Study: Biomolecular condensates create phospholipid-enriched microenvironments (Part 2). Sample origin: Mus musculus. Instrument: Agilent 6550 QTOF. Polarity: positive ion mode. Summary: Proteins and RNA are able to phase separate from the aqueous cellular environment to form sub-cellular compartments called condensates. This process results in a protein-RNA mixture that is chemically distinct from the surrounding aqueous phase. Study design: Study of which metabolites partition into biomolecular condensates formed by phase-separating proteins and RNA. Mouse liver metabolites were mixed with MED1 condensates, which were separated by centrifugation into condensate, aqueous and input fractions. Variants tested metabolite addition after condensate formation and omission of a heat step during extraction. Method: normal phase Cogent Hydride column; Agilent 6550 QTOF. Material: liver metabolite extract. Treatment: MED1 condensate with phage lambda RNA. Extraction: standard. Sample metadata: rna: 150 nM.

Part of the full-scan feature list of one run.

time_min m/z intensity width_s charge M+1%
11.23 222.1 3.5e4 22 - -
11.24 268.2 2.9e4 5 - -
11.28 191.1 3.4e4 6 - -
11.28 426.0 2.9e4 5 - -
11.36 159.1 3.4e4 17 - -
11.38 200.1 2.2e4 4 - -
11.39 60.0 2.3e4 19 - -
11.43 302.2 2.3e4 5 - -
11.46 224.1 2.8e4 12 - -
11.46 238.2 2.1e4 7 - -
11.48 210.2 3.1e4 13 - -
11.48 268.2 2.4e4 5 - -
11.51 172.0 2.4e4 6 - -
11.53 196.1 3.2e4 9 - -
11.53 60.1 2.7e4 8 - -
11.53 252.2 1.8e4 8 - -
11.53 166.1 1.8e4 4 - -
11.53 353.2 1.5e4 4 - -
11.54 387.1 1.8e4 6 - -
11.56 307.6 2.8e4 9 - -
11.57 153.1 1.5e4 6 - -
11.62 192.2 3.4e4 6 - -
11.62 720.1 2.9e4 6 - -
11.74 198.2 3.3e4 18 - -
11.76 739.2 2.3e4 7 - -
11.77 681.2 2.0e4 10 - -
11.77 433.2 1.7e4 4 - -
11.84 274.2 1.8e4 6 - -
11.86 317.1 1.7e4 72 - -
11.87 905.1 1.4e4 4 - -
11.91 309.0 3.6e4 104 - -
11.91 168.1 2.9e4 7 - -
11.91 129.1 1.4e4 12 - -
11.92 921.2 2.9e4 34 - -
11.92 247.1 1.1e4 5 - -
11.96 343.3 1.1e4 8 - -
11.97 915.2 2.7e4 42 - -
11.97 297.1 1.5e4 5 - -
11.99 609.1 1.2e4 12 - -
12.04 132.1 1.6e4 4 - -
12.09 473.3 2.1e4 72 - -
12.15 165.1 1.6e4 8 - -
12.30 304.2 3.4e4 10 - -
12.39 901.2 2.6e4 39 - -
12.39 60.0 1.8e4 66 - -
12.42 176.1 3.1e4 27 - -
12.44 695.4 2.4e4 100 - -
12.57 102.1 3.5e4 10 - -
12.57 159.1 3.0e4 45 - -
12.57 235.1 2.1e4 5 - -
12.58 785.2 1.7e4 6 - -
12.60 124.1 1.5e4 5 - -
12.67 366.2 1.9e4 64 - -
12.78 222.1 1.7e4 34 - -
12.83 915.2 1.8e4 32 - -
13.18 317.1 1.7e4 11 - -
13.33 901.2 2.7e4 89 - -
13.36 332.2 2.8e4 5 - -
13.46 159.1 1.9e4 9 - -
13.49 329.1 2.5e4 80 - -
13.63 276.1 2.8e4 6 - -
13.66 304.2 3.3e4 7 - -
13.66 321.1 2.4e4 127 - -
13.74 159.1 1.9e4 11 - -
14.27 233.1 2.8e4 146 - -
14.73 385.1 3.6e4 110 - -
14.73 372.1 2.4e4 14 - -
14.77 174.1 3.0e4 66 - -
14.77 233.1 2.5e4 34 - -
14.93 372.1 2.4e4 8 - -
15.31 104.1 2.7e4 4 - -
15.35 233.1 2.3e4 9 - -
15.54 385.1 3.2e4 113 - -
16.22 174.1 3.2e4 213 - -
16.45 119.1 3.4e4 19 - -
16.50 315.1 2.6e4 9 - -
18.89 629.2 2.1e4 78 - -
18.90 368.1 1.5e4 12 - -
19.02 695.4 1.2e4 32 - -
19.05 187.1 1.4e4 68 - -
19.18 651.1 2.1e4 49 - -
19.22 673.1 1.3e4 30 - -
19.27 359.0 3.6e4 48 - -
19.28 338.1 1.1e4 27 - -
19.43 393.1 1.1e4 29 - -
19.45 318.1 2.0e4 111 - -
19.63 249.1 1.2e4 7 - -
19.68 206.1 2.0e4 13 - -
20.91 371.1 2.0e4 147 - -
21.04 222.1 1.7e4 140 - -
21.15 296.1 2.7e4 155 - -
21.82 321.1 2.8e4 190 - -
22.34 310.1 9.0e3 5 - -
22.46 129.1 1.3e4 93 - -
22.49 306.1 1.1e4 30 - -
22.54 249.1 1.8e4 185 - -
22.64 60.1 9.8e3 42 - -
22.82 279.0 9.1e3 15 - -
22.82 440.9 5.7e3 22 - -
22.84 121.1 7.9e3 21 - -
22.84 519.9 5.0e3 10 - -
22.86 317.9 1.2e4 97 - -
22.86 371.1 4.8e3 6 - -
22.89 518.9 1.3e4 163 - -
22.89 310.1 8.2e3 8 - -
22.91 392.0 1.3e4 107 - -
22.92 173.1 7.5e3 24 - -
22.96 306.1 9.0e3 6 - -
22.97 255.0 7.3e3 26 - -
22.99 383.3 1.1e4 130 - -
22.99 279.0 1.0e4 18 - -
22.99 621.9 4.3e3 10 - -
23.04 310.1 1.1e4 5 - -
23.05 362.9 9.0e3 47 - -
23.05 384.0 6.5e3 15 - -
23.07 306.1 9.9e3 7 - -
23.07 117.1 5.4e3 18 - -
23.09 333.0 1.3e4 122 - -
23.09 163.1 8.3e3 48 - -
23.09 437.0 7.6e3 36 - -
23.11 515.9 8.3e3 55 - -
23.11 417.0 7.3e3 28 - -
23.12 558.0 5.6e3 24 - -
23.14 321.1 2.6e4 25 - -
23.14 617.9 1.7e4 175 - -
23.15 177.1 3.3e4 124 - -
23.17 303.0 1.1e4 91 - -
23.19 539.9 8.1e3 43 - -
23.24 450.0 7.7e3 42 - -
23.24 371.0 7.0e3 32 - -
23.25 249.1 2.8e4 27 - -
23.25 319.9 8.3e3 44 - -
23.25 291.1 7.0e3 27 - -
23.27 418.0 1.5e4 147 - -
23.29 184.1 1.4e4 169 - -
23.29 618.9 6.5e3 32 - -
23.30 327.0 1.9e4 156 - -
23.30 616.9 1.1e4 100 - -
23.37 435.0 1.2e4 130 - -
23.37 461.4 9.2e3 57 - -
23.42 514.9 1.3e4 149 - -
23.50 249.1 2.8e4 14 - -
23.50 528.0 1.0e4 92 - -
23.52 217.1 1.0e4 75 - -
23.52 462.0 8.2e3 51 - -
23.55 367.2 1.7e4 125 - -
23.57 241.0 1.4e4 116 - -
23.58 249.1 2.7e4 4 - -
23.58 512.9 1.9e4 186 - -
23.58 289.0 1.3e4 121 - -
23.60 342.0 1.8e4 133 - -
23.63 249.1 2.7e4 10 - -
23.68 436.0 2.3e4 221 - -
23.68 359.0 1.0e4 68 - -
23.80 119.1 1.4e4 163 - -
23.85 330.1 3.6e4 72 - -
23.85 250.0 3.0e4 136 - -
23.88 279.0 1.4e4 101 - -
23.90 372.0 1.7e4 152 - -
23.93 229.0 1.1e4 98 - -
23.96 317.9 9.3e3 9 - -
24.02 215.0 1.6e4 115 - -
24.02 317.1 9.9e3 11 - -
24.05 306.1 1.4e4 118 - -
24.06 340.0 1.7e4 156 - -
24.06 225.1 1.1e4 119 - -
24.08 249.1 2.4e4 4 - -
24.10 359.0 1.1e4 50 - -
24.11 262.0 1.4e4 142 - -
24.15 217.1 1.1e4 20 - -
24.20 280.0 2.7e4 194 - -
24.20 222.1 2.1e4 306 - -
24.26 317.1 1.1e4 11 - -
24.30 357.0 2.2e4 210 - -
24.31 317.1 1.3e4 7 - -
24.39 321.1 3.3e4 189 - -
24.56 296.1 1.6e4 82 - -
25.16 247.1 2.6e4 137 - -
25.37 367.2 1.3e4 8 - -
25.42 296.1 2.3e4 99 - -
25.73 241.0 1.2e4 29 - -
26.11 177.1 8.5e3 28 - -
26.28 133.1 8.5e3 20 - -
26.30 239.1 6.9e3 16 - -
26.33 225.1 8.9e3 18 - -
26.38 420.3 6.3e3 12 - -
26.40 449.3 1.1e4 32 - -
26.40 342.2 6.4e3 13 - -
26.40 368.0 5.5e3 8 - -
26.41 119.1 1.3e4 50 - -
26.43 638.1 5.8e3 9 - -
26.45 176.1 3.0e4 74 1 13
26.45 629.2 1.6e4 9 - -
26.45 337.1 1.5e4 16 - -
26.45 60.1 6.9e3 15 - -
26.46 462.1 2.1e4 6 - -
26.46 147.1 6.9e3 4 - -
26.48 117.1 3.6e4 6 - -
26.48 333.1 2.5e4 5 - -
26.48 153.1 7.2e3 5 - -
